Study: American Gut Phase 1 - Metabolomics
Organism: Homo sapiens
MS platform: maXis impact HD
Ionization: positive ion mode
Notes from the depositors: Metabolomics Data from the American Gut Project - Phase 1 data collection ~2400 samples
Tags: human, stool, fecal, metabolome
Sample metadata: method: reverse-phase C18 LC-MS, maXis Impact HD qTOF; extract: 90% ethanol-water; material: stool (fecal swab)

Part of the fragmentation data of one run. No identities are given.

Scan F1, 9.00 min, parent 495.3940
mass       Abundance
---------------------
98.9824    1000
116.9913   143
169.1939   43
171.1365   55
203.1348   62
242.2769   46
267.1662   146
269.2884   49
289.1584   42
435.3670   126
436.3694   121
437.2337   53
457.3488   81
478.4648   51

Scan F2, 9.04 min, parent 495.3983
mass       Abundance
---------------------
95.0834    36
98.9824    1000
111.1235   39
123.0811   32
157.1207   48
178.1247   53
179.1025   32
242.2785   42
267.1692   145
319.0099   35
324.2935   41
435.3535   181
436.3457   35
493.5455   42

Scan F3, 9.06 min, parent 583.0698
mass       Abundance
---------------------
117.0892   346
175.1294   314
185.1139   120
215.1488   240
227.2017   220
255.2304   803
282.2786   126
310.3177   123
314.2950   120
438.2734   126
558.0209   165
580.3274   155
580.3849   1000
580.8939   667

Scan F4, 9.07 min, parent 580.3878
mass       Abundance
---------------------
117.0857   149
186.1215   120
188.8469   77
227.2007   190
228.2023   77
244.1700   77
255.2281   193
256.2283   100
280.2584   70
282.2776   112
324.2845   74
577.3898   91
578.2455   76
580.3890   1000

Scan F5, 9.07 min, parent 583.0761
mass       Abundance
---------------------
117.0920   120
227.2002   335
233.1650   162
255.2247   156
260.2392   103
282.2769   142
283.2815   137
323.3050   117
371.2395   170
563.5605   112
580.2557   126
580.3840   1000
580.8878   735
581.3926   313

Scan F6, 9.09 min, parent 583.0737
mass       Abundance
---------------------
117.0898   176
150.0498   95
186.1267   145
227.2001   89
244.1736   112
273.1920   139
282.2795   91
310.3112   108
558.0157   95
580.2579   106
580.3889   822
580.5380   151
580.8912   1000
581.3907   263

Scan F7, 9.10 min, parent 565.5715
mass       Abundance
---------------------
117.0906   39
175.1314   61
281.2947   127
282.2787   731
283.2820   136
299.3056   160
300.3062   32
309.3264   139
310.3097   589
311.3112   105
327.3342   164
328.3375   43
563.3392   24
565.5654   1000

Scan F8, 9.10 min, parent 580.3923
mass       Abundance
---------------------
117.0882   111
133.0807   105
175.1325   178
227.2038   324
255.2318   346
282.2834   216
324.2810   122
351.2260   146
433.9761   116
447.2918   132
452.7442   130
516.3378   100
577.3654   100
580.3925   1000

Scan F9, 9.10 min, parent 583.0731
mass       Abundance
---------------------
81.0309    108
117.0887   245
146.1140   79
175.1314   97
183.0633   75
233.1694   81
244.1471   75
264.1892   99
267.1776   138
302.7209   77
580.3923   1000
580.4573   103
580.8898   836
581.4078   176

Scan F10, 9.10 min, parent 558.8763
mass       Abundance
---------------------
87.0404    151
98.9836    144
124.0848   1000
125.0755   134
255.2330   201
257.2312   124
267.1672   128
283.2643   188
391.2035   134
504.3464   114
555.8881   171
556.3819   245
556.4728   124
558.8782   711

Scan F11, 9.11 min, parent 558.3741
mass       Abundance
---------------------
97.0585    89
117.0999   121
124.0875   1000
175.1308   96
180.0788   150
203.1257   118
227.2046   125
283.2680   114
299.7607   154
373.0872   146
447.2673   93
556.3909   168
556.5033   129
558.3801   761

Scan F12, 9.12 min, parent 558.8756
mass       Abundance
---------------------
103.0670   112
117.0903   133
124.0871   1000
185.1573   129
213.2200   122
228.1970   329
255.2294   143
283.2605   171
335.1364   115
391.2006   122
503.3430   136
518.3205   168
539.2663   115
556.3562   133

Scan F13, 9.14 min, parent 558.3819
mass       Abundance
---------------------
124.0877   503
125.0857   200
162.9082   132
203.1212   158
227.1982   371
235.1596   97
246.2353   103
355.2254   113
456.3374   119
515.3189   139
525.2700   100
529.3976   119
555.9094   106
558.3770   1000

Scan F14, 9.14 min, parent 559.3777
mass       Abundance
---------------------
90.9745    158
124.0854   1000
125.0890   147
143.1096   141
186.1234   190
189.1297   168
255.2313   196
317.1210   179
374.0874   147
421.3019   174
447.2551   228
515.3105   190
556.3646   201
556.4415   152

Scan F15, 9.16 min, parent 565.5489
mass       Abundance
---------------------
117.0899   36
281.2954   170
282.2780   871
283.2820   243
299.3041   134
300.3094   43
309.3264   127
310.3110   1000
311.3102   247
327.3381   187
328.3403   58

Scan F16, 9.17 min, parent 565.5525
mass       Abundance
---------------------
281.2938   125
282.2789   944
283.2826   154
284.2834   32
299.3085   169
300.3094   32
309.3246   141
310.3091   1000
311.3146   238
327.3350   154

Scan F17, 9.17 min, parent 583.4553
mass       Abundance
---------------------
117.0906   191
118.0821   89
133.0843   94
197.1313   128
198.9052   87
244.1613   82
257.2653   89
260.1821   110
282.2809   99
311.3107   156
501.2714   89
581.3583   153
581.4338   1000
583.4543   344

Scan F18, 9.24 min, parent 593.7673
mass       Abundance
---------------------
81.0289    292
87.0430    169
115.0747   228
117.0903   1000
175.1340   628
177.1228   141
186.1238   443
215.1434   151
233.1750   283
310.3107   249
311.3139   295
389.2394   129
577.5838   178
590.4017   200

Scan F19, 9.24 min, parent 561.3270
mass       Abundance
---------------------
124.0842   221
227.1991   530
228.2017   68
282.2783   996
283.2788   167
299.3052   212
309.3264   75
310.3110   1000
311.3090   68
327.3398   105
517.3275   76
559.3868   364
559.5156   115
561.3245   315

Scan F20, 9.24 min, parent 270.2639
mass       Abundance
---------------------
85.0999    1000
160.0206   558
193.0144   459
204.0556   475

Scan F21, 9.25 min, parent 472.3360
mass       Abundance
---------------------
81.0347    450
98.9832    1000
116.9924   617
129.0656   584
169.1601   467
177.1163   483
202.0840   584
308.1123   434
339.1312   550
369.2224   400
403.7502   283
425.3139   300
436.8192   450
469.3360   450

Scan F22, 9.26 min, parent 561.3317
mass       Abundance
---------------------
86.0983    63
124.0866   195
171.1385   68
227.1973   308
281.2952   88
282.2776   719
299.3006   114
309.3296   101
310.3105   1000
311.3037   75
515.3253   58
559.3765   392
559.5108   72
561.3234   419

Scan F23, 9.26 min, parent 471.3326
mass       Abundance
---------------------
121.0965   45
123.1164   73
137.0043   92
137.1214   56
200.2112   38
231.2068   82
262.8308   54
383.3129   66
469.3871   49
471.3302   1000

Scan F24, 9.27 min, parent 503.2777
mass       Abundance
---------------------
101.0668   65
119.0825   75
133.0889   98
279.1059   56
285.1276   78
457.2754   160
458.2868   52
496.8369   91
501.3265   294
501.3931   131
503.2799   1000

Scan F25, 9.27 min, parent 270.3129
mass       Abundance
---------------------
85.1007    128
125.0739   50
151.0958   78
181.0538   59
227.2457   53
241.0944   59
270.3161   1000

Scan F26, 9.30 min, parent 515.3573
mass       Abundance
---------------------
155.1568   76
176.9555   81
229.1506   138
256.2717   76
283.2653   92
326.9635   70
359.2151   87
385.7610   79
386.3379   81
470.3190   95
512.3115   89
513.3743   103
513.5064   79
515.3586   1000

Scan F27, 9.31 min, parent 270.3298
mass       Abundance
---------------------
142.9594   1000
199.8499   963
219.1843   778
243.0742   704

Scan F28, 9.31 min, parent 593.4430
mass       Abundance
---------------------
87.0390    168
117.0899   1000
157.1016   329
175.1310   197
204.1651   132
233.1741   261
240.8415   152
255.1499   129
309.3330   242
310.3089   323
327.3344   155
331.2136   155
590.3663   155
591.3668   284

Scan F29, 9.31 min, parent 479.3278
mass       Abundance
---------------------
87.0433    63
98.9826    1000
107.0006   44
116.9938   103
242.2476   49
267.1665   145
268.1763   76
289.2582   46
323.2950   46
421.2109   71
435.3643   44
436.3576   89
477.2693   46
479.3222   157

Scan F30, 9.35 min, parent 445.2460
mass       Abundance
---------------------
115.0723   93
140.0448   79
163.0777   54
195.1228   102
237.9790   50
263.2005   54
332.3001   43
355.3396   54
359.0275   90
399.2364   199
442.1100   43
443.2941   224
443.3355   228
445.2402   1000

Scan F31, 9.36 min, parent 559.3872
mass       Abundance
---------------------
87.0433    272
88.0462    93
124.0873   766
128.0659   99
191.8991   99
203.1172   103
226.1146   93
233.1738   106
284.3097   115
515.3362   199
538.5134   96
556.3765   183
556.5390   189
559.3829   1000

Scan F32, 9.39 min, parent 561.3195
mass       Abundance
---------------------
87.0428    63
89.0546    74
124.0846   282
139.0710   51
282.2787   375
309.3198   51
310.3070   394
311.3246   57
327.3305   80
515.3212   130
557.5281   53
559.3818   1000
559.5183   170
561.3255   554

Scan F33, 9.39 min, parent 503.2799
mass       Abundance
---------------------
84.8644    90
133.0825   96
165.0132   70
257.2346   73
306.0651   58
311.1862   96
365.2636   55
368.1066   90
400.2319   105
442.0474   52
457.2875   116
501.3048   102
501.3470   218
503.2801   1000

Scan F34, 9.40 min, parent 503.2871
mass       Abundance
---------------------
99.0796    63
135.0758   54
276.0672   80
296.2943   68
338.3039   49
396.0684   54
399.2373   131
400.2507   66
455.2086   70
457.2808   63
483.3382   115
501.3392   101
501.3825   103
503.2806   1000

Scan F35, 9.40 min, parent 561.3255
mass       Abundance
---------------------
115.0745   66
117.0906   118
124.0866   606
135.1028   69
250.1795   72
282.2783   348
310.3069   785
327.3393   266
457.2793   82
479.3251   92
559.3078   69
559.3782   1000
559.5134   159
561.3228   555

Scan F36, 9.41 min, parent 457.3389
mass       Abundance
---------------------
121.0085   48
155.1019   56
184.0114   80
189.1680   69
217.1898   48
223.1158   56
241.1147   74
261.0581   56
289.1597   85
312.7346   61
457.3450   1000

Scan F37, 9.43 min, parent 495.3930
mass       Abundance
---------------------
98.0986    71
98.9830    1000
117.0041   82
267.1665   108
276.1024   57
403.8201   62
432.3518   62
435.3716   192
436.3719   114
454.3401   62
457.3410   201
478.4961   80
492.3033   55
493.4406   50

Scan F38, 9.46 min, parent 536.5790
mass       Abundance
---------------------
83.0806    84
89.0578    87
98.9838    148
101.0847   81
262.2902   102
281.2954   172
282.2793   1000
283.2807   340
299.3015   142
371.0973   151
439.3313   90
518.5772   105
534.3201   130
536.5795   696

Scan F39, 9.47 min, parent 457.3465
mass       Abundance
---------------------
249.9090   77
283.2369   68
339.1165   71
356.3466   111
369.2220   59
414.9625   93
455.2581   56
457.3424   1000

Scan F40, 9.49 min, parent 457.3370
mass       Abundance
---------------------
161.0800   71
167.0719   71
175.1082   81
177.0531   77
192.1852   84
221.2289   90
289.1544   232
329.1498   87
382.4345   113
399.0208   77
454.7953   68
455.3350   84
457.3409   1000

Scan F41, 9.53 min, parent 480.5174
mass       Abundance
---------------------
98.9826    158
118.9951   20
142.9455   30
172.1675   22
177.1643   25
227.1959   62
244.9835   19
247.2364   19
256.2640   41
267.1668   25
284.2938   38
437.3748   38
463.2492   21
480.5155   1000

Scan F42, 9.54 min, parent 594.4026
mass       Abundance
---------------------
87.0428    123
95.0840    43
116.0670   46
117.0910   72
175.1358   36
227.2124   48
265.1612   52
309.3245   43
310.3112   155
311.3061   39
327.3366   75
445.3107   46
591.3766   57
594.4044   1000

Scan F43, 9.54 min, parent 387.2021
mass       Abundance
---------------------
80.9467    80
162.9035   56
190.9039   42
204.1722   45
339.3447   88
341.1915   111
342.2001   93
371.2415   53
385.2579   199
385.3383   48
387.1981   1000

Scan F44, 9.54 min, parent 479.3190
mass       Abundance
---------------------
98.9830    1000
116.9879   140
133.0818   47
257.2794   52
267.1706   140
268.1734   65
283.2745   42
284.2947   105
311.1342   76
435.3591   184
439.0804   49
476.3067   46
477.2956   49
479.3246   431

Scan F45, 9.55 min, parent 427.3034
mass       Abundance
---------------------
90.9770    89
96.0899    75
134.0696   83
163.1089   64
203.1056   78
221.2118   139
360.0359   50
380.2788   103
408.3803   44
425.2809   47
427.3081   1000

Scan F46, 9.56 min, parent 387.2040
mass       Abundance
---------------------
93.0693    117
151.1147   173
215.1025   133
269.2681   92
283.1448   265
307.1824   97
326.0930   225
339.2516   143
339.3446   189
341.1927   337
384.4698   143
385.2480   1000
385.3010   439
385.3535   153

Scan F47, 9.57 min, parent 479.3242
mass       Abundance
---------------------
87.0420    54
98.9821    1000
121.0060   35
124.9336   56
145.0839   47
228.2371   57
242.2897   36
256.2647   124
283.1740   33
311.1364   36
476.3871   35
477.2719   47
479.3237   526

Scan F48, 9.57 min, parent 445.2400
mass       Abundance
---------------------
82.9432    32
91.0518    50
160.0674   41
227.8018   30
234.1423   37
277.0976   34
282.9008   30
341.1899   30
362.9826   73
399.2400   76
442.6837   59
443.2841   206
443.3328   215
445.2433   1000

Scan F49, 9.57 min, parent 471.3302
mass       Abundance
---------------------
146.1118   83
162.9093   102
205.1541   64
218.1533   57
239.1170   57
303.1412   87
309.2361   64
311.2989   47
452.7820   40
454.9547   45
469.2372   52
469.3301   73
469.3859   102
471.3313   1000

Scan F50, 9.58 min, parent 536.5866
mass       Abundance
---------------------
155.1267   107
207.0224   113
267.1781   113
281.2950   196
282.2784   1000
283.2803   402
284.2889   244
299.3014   117
363.1687   131
440.2981   107
466.1857   131
479.3125   175
533.3094   127
533.3759   196

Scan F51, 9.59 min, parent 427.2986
mass       Abundance
---------------------
171.1360   75
247.1671   75
268.0322   152
371.1391   68
383.2412   71
427.3033   1000

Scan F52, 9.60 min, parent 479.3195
mass       Abundance
---------------------
87.0403    51
98.9356    60
98.9826    1000
100.9918   75
124.9363   73
172.0096   51
256.2587   96
257.2729   66
267.1392   55
311.1331   86
435.3588   103
441.2462   56
459.2284   65
479.3236   312

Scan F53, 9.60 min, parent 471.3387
mass       Abundance
---------------------
98.9822    1000
226.2140   800
275.0094   800
303.1523   1000
355.2373   666
380.3864   666
425.3265   933
429.3009   833

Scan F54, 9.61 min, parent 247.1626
mass       Abundance
---------------------
83.0585    135
124.0856   1000
125.0830   91
125.0981   91
148.0827   74
163.0945   65
166.1162   43
189.1055   54
206.1241   43
206.1385   54
227.1740   39
231.1366   39
247.1613   176

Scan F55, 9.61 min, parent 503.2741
mass       Abundance
---------------------
123.1172   68
135.1008   95
168.9963   65
203.1407   62
224.0028   62
361.8163   101
457.2810   141
459.3570   139
477.4021   68
500.9787   76
501.3047   106
501.3661   155
501.5013   65
503.2796   1000

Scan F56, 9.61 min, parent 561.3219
mass       Abundance
---------------------
124.0853   687
261.1646   88
281.2989   116
282.2782   118
299.2934   121
310.3111   386
327.3296   191
469.3082   83
515.3201   101
516.3256   103
547.3393   75
559.3837   945
559.5179   101
561.3278   1000

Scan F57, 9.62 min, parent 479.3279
mass       Abundance
---------------------
98.9834    1000
267.1694   57
268.1700   73
311.1323   66
435.3627   107
436.3698   75
465.3778   37
477.4038   41
479.3244   471

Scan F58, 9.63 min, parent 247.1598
mass       Abundance
---------------------
80.9451    51
124.0637   71
124.0868   1000
148.0848   59
165.1156   76
189.1117   83
206.1437   107

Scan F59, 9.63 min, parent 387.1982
mass       Abundance
---------------------
107.0789   50
131.0630   37
179.1409   45
269.0919   30
283.2597   37
316.9647   42
341.1948   57
343.1968   42
385.2077   80
385.2593   130
385.2985   42
387.1977   1000

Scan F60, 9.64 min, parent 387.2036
mass       Abundance
---------------------
131.0544   59
167.0518   50
190.8974   86
229.1073   56
241.1064   45
284.1622   53
341.1898   128
342.2001   53
371.2298   81
385.1727   70
385.2568   485
387.1996   1000

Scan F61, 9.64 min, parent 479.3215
mass       Abundance
---------------------
98.9540    49
98.9825    1000
116.9930   48
121.0978   56
124.9339   59
130.0931   54
186.1897   49
199.1697   56
267.1706   61
311.1400   69
389.0408   53
435.3607   216
436.3546   64
479.3241   399

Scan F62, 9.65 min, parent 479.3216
mass       Abundance
---------------------
80.9723    58
84.0870    62
85.0992    51
98.9830    918
99.9852    60
124.9366   96
126.0566   51
150.1494   51
176.0499   51
267.1709   249
311.1347   87
435.3607   89
436.3683   107
479.3218   1000

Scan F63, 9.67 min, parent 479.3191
mass       Abundance
---------------------
98.9831    1000
99.9871    65
100.9910   92
124.9347   74
162.9058   83
267.1717   127
268.1799   89
311.1302   87
327.1447   46
435.3617   96
436.3578   118
476.8218   65
477.3248   52
479.3206   509

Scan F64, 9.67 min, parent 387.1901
mass       Abundance
---------------------
81.0690    100
220.8630   49
222.2364   49
283.1570   66
339.3379   51
340.3574   70
341.1933   143
367.3453   36
385.1581   62
385.2558   264
385.3275   49
387.1955   1000

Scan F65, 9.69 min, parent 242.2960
mass       Abundance
---------------------
85.1038    1000
86.1044    370
118.9678   290
182.8931   260

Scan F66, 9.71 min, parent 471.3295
mass       Abundance
---------------------
89.0539    63
98.9817    50
151.1102   61
295.2243   61
353.2702   55
363.1450   44
381.8007   55
425.3091   53
426.3832   48
433.4290   48
467.2962   42
468.3513   53
468.8107   63
471.3303   1000

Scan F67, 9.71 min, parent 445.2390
mass       Abundance
---------------------
149.1307   46
231.2140   60
341.1810   85
359.0316   50
399.2265   131
400.2386   54
422.9847   52
425.1659   33
443.3079   158
443.3321   239
443.3860   54
445.2423   1000

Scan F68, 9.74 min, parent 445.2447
mass       Abundance
---------------------
90.9729    45
180.1174   56
249.1385   47
275.1921   48
298.3202   35
340.2289   45
341.1892   31
353.2222   35
399.2377   61
429.4189   31
443.3082   155
443.3376   316
443.4701   32
445.2407   1000

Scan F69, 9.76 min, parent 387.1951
mass       Abundance
---------------------
80.0541    54
240.7475   111
283.1584   81
339.3404   57
341.1926   236
363.0641   76
385.2529   214
385.2953   74
385.3376   49
387.2002   1000

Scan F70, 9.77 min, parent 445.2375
mass       Abundance
---------------------
98.1050    51
225.0437   47
299.1672   70
341.1629   53
341.1938   34
386.2643   40
399.2238   117
400.1909   38
429.2551   62
443.2534   51
443.2866   62
443.3315   243
445.2383   1000

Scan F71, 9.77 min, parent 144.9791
mass       Abundance
---------------------
121.9640   1000
122.9669   115
131.9608   279
144.9812   134

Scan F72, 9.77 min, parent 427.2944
mass       Abundance
---------------------
90.9800    600
137.1315   667
156.1407   534
203.1018   967
226.2122   900
228.1399   1000
265.0659   667
268.9767   633
354.3397   900
391.2162   1000
410.2455   867
424.4722   767
425.1405   600
425.2245   633

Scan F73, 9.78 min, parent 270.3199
mass       Abundance
---------------------
139.0735   1000
152.1043   889

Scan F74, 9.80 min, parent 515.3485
mass       Abundance
---------------------
87.0419    82
98.9858    77
144.8637   58
179.0216   60
187.1484   63
228.2353   63
256.2598   72
297.1667   56
455.2039   58
473.2760   109
512.4956   77
513.3250   75
513.5074   109
515.3539   1000

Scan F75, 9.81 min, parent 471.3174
mass       Abundance
---------------------
139.1039   490
231.2061   347
239.1502   735
247.2044   510
305.1827   408
361.1827   449
404.8120   490
409.2187   612
419.2224   469
425.2835   428
426.7664   510
468.2678   347
468.5305   428
469.3222   1000

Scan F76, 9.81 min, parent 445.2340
mass       Abundance
---------------------
231.0281   338
291.0945   301
341.1825   173
399.2367   436
400.2411   226
401.2396   150
429.2069   158
443.0192   195
443.2582   135
443.3049   632
443.3338   1000
443.6950   158

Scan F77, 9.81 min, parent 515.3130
mass       Abundance
---------------------
141.1576   510
220.0042   530
256.2595   714
257.2743   673
396.2662   510
405.2045   653
408.7800   449
427.2617   408
447.3164   449
482.0764   796
512.4964   1000
513.3499   408
513.3781   408
513.4115   571

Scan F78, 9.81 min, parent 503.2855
mass       Abundance
---------------------
108.0866   94
159.1127   37
194.9654   47
238.0927   43
334.9684   47
368.2574   47
374.2131   41
415.2614   37
457.2656   55
458.2886   43
459.2862   49
500.3582   49
501.3417   151
503.2828   1000

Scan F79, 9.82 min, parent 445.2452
mass       Abundance
---------------------
201.1000   66
225.0392   43
242.2778   36
255.2220   38
275.7725   36
341.1946   28
351.8308   68
353.2331   46
372.2327   46
399.2306   172
443.1334   31
443.2928   367
443.3321   319
445.2403   1000

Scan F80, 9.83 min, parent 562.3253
mass       Abundance
---------------------
123.1191   98
124.0867   79
126.0705   93
130.1598   82
175.1298   84
282.2750   185
310.3093   346
327.3449   112
457.2739   275
515.3218   267
559.3788   1000
559.5230   174
560.3829   523
562.3253   499

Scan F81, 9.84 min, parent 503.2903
mass       Abundance
---------------------
148.0690   463
158.0520   478
165.0933   493
197.0564   761
198.0175   552
291.2055   523
347.1419   433
352.3579   463
399.2491   388
437.2072   478
443.2154   373
459.3529   538
473.0668   687
501.3403   1000

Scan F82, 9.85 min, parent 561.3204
mass       Abundance
---------------------
124.0837   303
256.2596   57
282.2785   150
310.3076   85
495.4387   71
514.6203   44
515.3120   131
515.3399   182
516.3234   152
558.5369   55
559.2982   73
559.3807   1000
559.5112   99
561.3232   943

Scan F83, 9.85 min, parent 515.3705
mass       Abundance
---------------------
176.9633   1000
184.8837   444
256.2647   578
283.1713   556
283.2571   489
308.9588   578
310.2996   533
419.9128   444
421.8204   622
445.2360   578
486.3550   645
512.4651   533
513.3387   778
513.5042   467

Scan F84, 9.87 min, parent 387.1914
mass       Abundance
---------------------
84.0449    123
132.9892   84
153.1283   79
252.9251   150
281.0574   79
341.2002   167
385.2509   1000
385.3512   119

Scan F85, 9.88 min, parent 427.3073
mass       Abundance
---------------------
80.9459    842
139.0819   764
150.1004   895
172.1689   790
173.0912   948
234.1867   711
252.0594   1000
297.1480   711
424.4520   684
425.2083   658
425.3834   790
425.4986   605

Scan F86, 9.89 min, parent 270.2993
mass       Abundance
---------------------
85.1003    1000
148.0845   408
149.1279   612
185.1790   510
207.1123   469
225.1083   347
255.0576   551
268.2633   388

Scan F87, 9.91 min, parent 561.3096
mass       Abundance
---------------------
124.0863   202
253.2703   89
264.2757   72
265.2578   92
283.2783   84
299.3114   84
310.3098   144
379.0945   78
457.2897   98
458.2989   75
515.3159   213
559.3794   1000
559.4631   95
559.5220   156

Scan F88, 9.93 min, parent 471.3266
mass       Abundance
---------------------
107.9647   56
155.0094   54
221.1349   56
409.2250   63
427.2606   77
468.3325   38
468.5537   63
469.2196   72
471.3280   1000

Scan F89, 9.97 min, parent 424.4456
mass       Abundance
---------------------
133.0875   656
153.0582   938
190.8996   531
200.1938   875
210.8101   562
256.2596   1000
284.2905   594
297.2763   750
378.3225   531
405.3155   594
409.2312   750
422.4334   594

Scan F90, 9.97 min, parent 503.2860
mass       Abundance
---------------------
129.0555   47
140.0642   30
161.1286   38
175.1418   50
242.2838   39
285.0414   41
446.2827   35
458.2842   106
497.5580   32
500.5372   52
501.3027   36
501.3300   62
501.4941   32
503.2827   1000

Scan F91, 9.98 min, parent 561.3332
mass       Abundance
---------------------
264.2436   36
282.2735   43
304.2183   50
310.3161   56
339.3444   36
354.2543   50
401.2494   37
457.2745   71
515.3291   70
516.3380   81
554.3929   49
559.3835   765
559.5202   207
561.3278   1000
